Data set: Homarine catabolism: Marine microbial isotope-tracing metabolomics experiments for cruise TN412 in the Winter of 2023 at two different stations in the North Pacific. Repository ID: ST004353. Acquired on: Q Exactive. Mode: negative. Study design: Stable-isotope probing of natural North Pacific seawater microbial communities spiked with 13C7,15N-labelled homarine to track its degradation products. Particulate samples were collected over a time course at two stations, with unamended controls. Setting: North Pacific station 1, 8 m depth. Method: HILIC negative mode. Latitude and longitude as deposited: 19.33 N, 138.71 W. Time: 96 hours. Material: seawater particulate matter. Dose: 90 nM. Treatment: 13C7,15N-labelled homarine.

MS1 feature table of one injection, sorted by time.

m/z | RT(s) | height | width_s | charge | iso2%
228.070 | 1434 | 5.2e4 | 22 | - | -
122.043 | 1434 | 4.5e4 | 17 | - | -
226.073 | 1435 | 5.1e4 | 15 | - | -
146.054 | 1435 | 4.4e4 | 17 | - | -
102.988 | 1436 | 4.7e4 | 41 | - | -
172.976 | 1437 | 1.6e5 | 34 | - | -
121.059 | 1437 | 4.2e4 | 6 | - | -
100.985 | 1438 | 4.1e5 | 10 | - | -
184.007 | 1438 | 1.1e5 | 43 | - | -
130.040 | 1439 | 3.6e5 | 75 | - | -
61.017 | 1439 | 2.9e5 | 6 | - | -
107.043 | 1439 | 2.5e5 | 40 | - | -
159.067 | 1439 | 2.0e5 | 55 | - | -
127.014 | 1439 | 1.3e5 | 24 | - | -
151.062 | 1439 | 1.1e5 | 30 | - | -
147.030 | 1439 | 1.1e5 | 24 | - | -
322.919 | 1439 | 7.8e4 | 16 | - | -
108.044 | 1439 | 7.6e4 | 25 | - | -
248.922 | 1439 | 7.4e4 | 16 | - | -
221.068 | 1439 | 6.8e4 | 30 | - | -
171.138 | 1439 | 6.6e4 | 33 | - | -
153.041 | 1439 | 6.1e4 | 16 | - | -
212.132 | 1439 | 5.9e4 | 47 | - | -
115.003 | 1439 | 5.4e4 | 45 | - | -
110.037 | 1439 | 4.9e4 | 15 | - | -
211.062 | 1439 | 4.8e4 | 4 | - | -
176.065 | 1439 | 4.8e4 | 7 | - | -
103.039 | 1439 | 4.6e4 | 8 | - | -
72.008 | 1440 | 2.6e5 | 27 | - | -
149.035 | 1440 | 1.7e5 | 36 | - | -
96.019 | 1440 | 1.0e5 | 36 | - | -
188.057 | 1440 | 9.5e4 | 28 | - | -
194.057 | 1440 | 9.2e4 | 32 | - | -
117.020 | 1440 | 8.7e4 | 8 | - | -
93.045 | 1440 | 7.8e4 | 26 | - | -
172.051 | 1440 | 7.7e4 | 13 | - | -
160.062 | 1440 | 7.2e4 | 20 | - | -
135.038 | 1440 | 6.9e4 | 28 | - | -
188.046 | 1440 | 6.9e4 | 16 | - | -
112.014 | 1440 | 6.6e4 | 23 | - | -
163.051 | 1440 | 6.2e4 | 26 | - | -
230.068 | 1440 | 5.8e4 | 5 | - | -
119.060 | 1440 | 5.8e4 | 40 | - | -
106.016 | 1440 | 5.1e4 | 13 | - | -
248.079 | 1440 | 4.8e4 | 6 | - | -
171.040 | 1440 | 4.7e4 | 19 | - | -
164.065 | 1440 | 4.4e4 | 5 | - | -
82.040 | 1441 | 3.0e5 | 61 | - | -
131.035 | 1441 | 2.9e5 | 44 | - | -
84.019 | 1441 | 2.8e5 | 41 | - | -
162.067 | 1441 | 2.7e5 | 46 | - | -
116.024 | 1441 | 2.5e5 | 42 | - | -
160.051 | 1441 | 2.4e5 | 43 | - | -
89.013 | 1441 | 1.7e5 | 20 | - | -
79.029 | 1441 | 1.5e5 | 33 | - | -
93.019 | 1441 | 6.3e4 | 13 | - | -
80.013 | 1441 | 5.4e4 | 8 | - | -
118.040 | 1442 | 4.1e5 | 29 | - | -
72.992 | 1442 | 3.9e5 | 21 | - | -
154.061 | 1442 | 2.0e5 | 43 | - | -
177.078 | 1442 | 1.9e5 | 32 | - | -
176.046 | 1442 | 1.9e5 | 31 | - | -
171.067 | 1442 | 1.7e5 | 41 | - | -
213.074 | 1442 | 1.5e5 | 7 | - | -
180.041 | 1442 | 1.2e5 | 26 | - | -
238.949 | 1442 | 1.2e5 | 28 | - | -
115.050 | 1442 | 1.1e5 | 15 | - | -
172.062 | 1442 | 8.3e4 | 22 | - | -
96.032 | 1442 | 8.1e4 | 29 | - | -
168.077 | 1442 | 8.1e4 | 25 | - | -
204.089 | 1442 | 8.1e4 | 12 | - | -
207.052 | 1442 | 7.9e4 | 37 | - | -
61.036 | 1442 | 7.4e4 | 40 | - | -
198.956 | 1442 | 7.3e4 | 24 | - | -
268.919 | 1442 | 7.1e4 | 8 | - | -
108.039 | 1442 | 7.0e4 | 17 | - | -
173.977 | 1442 | 5.3e4 | 17 | - | -
226.908 | 1442 | 5.0e4 | 9 | - | -
233.068 | 1442 | 4.9e4 | 10 | - | -
310.905 | 1442 | 4.6e4 | 8 | - | -
157.025 | 1442 | 4.6e4 | 5 | - | -
142.061 | 1442 | 4.6e4 | 20 | - | -
196.072 | 1442 | 5.4e4 | 24 | - | -
146.024 | 1443 | 5.4e4 | 14 | - | -
126.030 | 1445 | 2.2e5 | 41 | - | -
354.888 | 1445 | 6.7e4 | 8 | - | -
118.040 | 1446 | 3.4e5 | 42 | - | -
179.057 | 1446 | 2.1e5 | 48 | - | -
301.904 | 1446 | 5.8e4 | 8 | - | -
112.027 | 1446 | 4.3e4 | 7 | - | -
174.067 | 1447 | 1.0e5 | 31 | - | -
121.003 | 1447 | 9.1e4 | 15 | - | -
147.056 | 1447 | 6.4e4 | 18 | - | -
103.003 | 1447 | 5.3e4 | 13 | - | -
151.014 | 1447 | 5.2e4 | 11 | - | -
184.062 | 1447 | 4.8e4 | 16 | - | -
165.066 | 1447 | 4.7e4 | 8 | - | -
103.029 | 1447 | 4.6e4 | 12 | - | -
93.028 | 1448 | 6.0e4 | 6 | - | -
191.057 | 1449 | 2.4e5 | 44 | - | -
